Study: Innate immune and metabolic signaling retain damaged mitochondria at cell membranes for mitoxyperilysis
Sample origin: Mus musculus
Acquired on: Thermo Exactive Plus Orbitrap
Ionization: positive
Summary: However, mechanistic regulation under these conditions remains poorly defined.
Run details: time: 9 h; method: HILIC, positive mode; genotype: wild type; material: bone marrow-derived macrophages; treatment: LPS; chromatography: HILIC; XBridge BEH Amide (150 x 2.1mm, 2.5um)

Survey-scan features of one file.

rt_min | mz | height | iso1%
2.80 | 154.1588 | 4.7e5 | -
2.80 | 76.1030 | 3.1e5 | -
2.80 | 141.1021 | 2.9e5 | -
2.80 | 168.1493 | 2.4e5 | -
2.80 | 90.0913 | 2.3e5 | -
2.84 | 74.0796 | 7.9e5 | -
2.84 | 153.1385 | 7.9e5 | -
2.84 | 128.1432 | 4.6e5 | -
2.84 | 184.1523 | 2.8e5 | -
2.91 | 126.1106 | 3.1e5 | -
2.91 | 198.1962 | 2.7e5 | -
2.95 | 74.1132 | 8.5e5 | -
2.95 | 155.1541 | 4.1e5 | -
2.95 | 74.0791 | 3.8e5 | -
2.99 | 125.0821 | 1.7e6 | -
2.99 | 83.0239 | 7.0e5 | -
2.99 | 168.0959 | 5.3e5 | -
2.99 | 109.0759 | 3.3e5 | -
2.99 | 180.1493 | 3.2e5 | -
2.99 | 85.0589 | 2.5e5 | -
3.02 | 74.0798 | 6.4e5 | -
3.02 | 74.1031 | 3.1e5 | -
3.06 | 124.0505 | 1.0e6 | -
3.10 | 124.0763 | 1.4e6 | -
3.10 | 126.0934 | 4.2e5 | -
3.10 | 68.0325 | 2.2e5 | -
3.14 | 358.1275 | 4.6e5 | -
3.14 | 386.1587 | 4.4e5 | -
3.14 | 162.0854 | 2.7e5 | -
3.14 | 465.2373 | 2.3e5 | -
3.17 | 251.0696 | 1.8e6 | 17
3.17 | 424.2108 | 1.5e6 | 30
3.17 | 331.0930 | 1.1e6 | 29
3.17 | 147.0803 | 8.1e5 | -
3.17 | 397.1383 | 7.5e5 | 29
3.17 | 421.2111 | 7.4e5 | 24
3.17 | 425.1697 | 7.3e5 | -
3.17 | 367.1641 | 6.3e5 | 34
3.17 | 136.1120 | 2.8e5 | -
3.17 | 74.0898 | 2.7e5 | -
3.21 | 126.1024 | 1.7e6 | -
3.21 | 71.0685 | 1.3e6 | -
3.21 | 112.0868 | 7.2e5 | -
3.21 | 74.0894 | 3.1e5 | -
3.21 | 101.1072 | 2.3e5 | -
3.21 | 490.2689 | 2.2e5 | -
3.25 | 97.0759 | 2.2e6 | -
3.25 | 110.0712 | 1.2e6 | -
3.25 | 151.0977 | 6.8e5 | -
3.25 | 142.1419 | 5.2e5 | -
3.25 | 99.0916 | 4.8e5 | -
3.25 | 201.1595 | 3.4e5 | -
3.25 | 153.1133 | 2.8e5 | -
3.25 | 71.0604 | 2.6e5 | -
3.25 | 100.0868 | 2.2e5 | -
3.28 | 107.0603 | 2.8e6 | 7
3.28 | 136.0868 | 1.8e6 | 8
3.28 | 68.0495 | 1.7e6 | -
3.28 | 96.0681 | 5.5e5 | -
3.28 | 125.0708 | 5.2e5 | -
3.28 | 69.0448 | 4.9e5 | -
3.28 | 190.1085 | 4.6e5 | -
3.28 | 140.0579 | 3.7e5 | -
3.28 | 66.0339 | 3.3e5 | -
3.32 | 176.1055 | 2.6e6 | -
3.32 | 135.0790 | 1.7e6 | -
3.32 | 94.0525 | 1.1e6 | -
3.32 | 100.0392 | 6.7e5 | -
3.32 | 126.0934 | 4.4e5 | -
3.32 | 166.1085 | 3.9e5 | -
3.36 | 125.0837 | 1.9e6 | -
3.36 | 124.1231 | 4.0e5 | -
3.36 | 127.0864 | 2.4e5 | -
3.43 | 74.1132 | 7.2e5 | -
3.51 | 684.2002 | 2.5e6 | 54
3.51 | 712.2317 | 5.6e5 | 58
3.51 | 86.0366 | 2.5e5 | -
3.51 | 126.0872 | 2.3e5 | -
3.55 | 536.1650 | 3.1e6 | 30
3.55 | 778.5500 | 1.9e6 | 58
3.55 | 775.5506 | 1.0e6 | 55
3.55 | 564.1954 | 6.4e5 | -
3.55 | 721.5043 | 4.9e5 | -
3.55 | 74.0893 | 3.0e5 | -
3.55 | 819.5770 | 3.0e5 | 48
3.55 | 282.1804 | 2.7e5 | -
3.58 | 680.4775 | 2.6e6 | 46
3.58 | 803.5824 | 4.8e5 | -
3.58 | 685.4330 | 3.6e5 | -
3.58 | 872.6394 | 3.1e5 | -
3.62 | 647.4568 | 9.5e5 | 47
3.62 | 391.2832 | 7.1e5 | -
3.62 | 74.0796 | 7.1e5 | -
3.62 | 74.1136 | 4.0e5 | -
3.66 | 462.2881 | 3.6e5 | -
3.70 | 521.6564 | 1.0e6 | 64
3.70 | 279.1583 | 4.2e5 | -
3.70 | 109.0759 | 3.3e5 | -
3.70 | 371.1002 | 3.1e5 | -
3.74 | 176.1055 | 2.2e6 | -
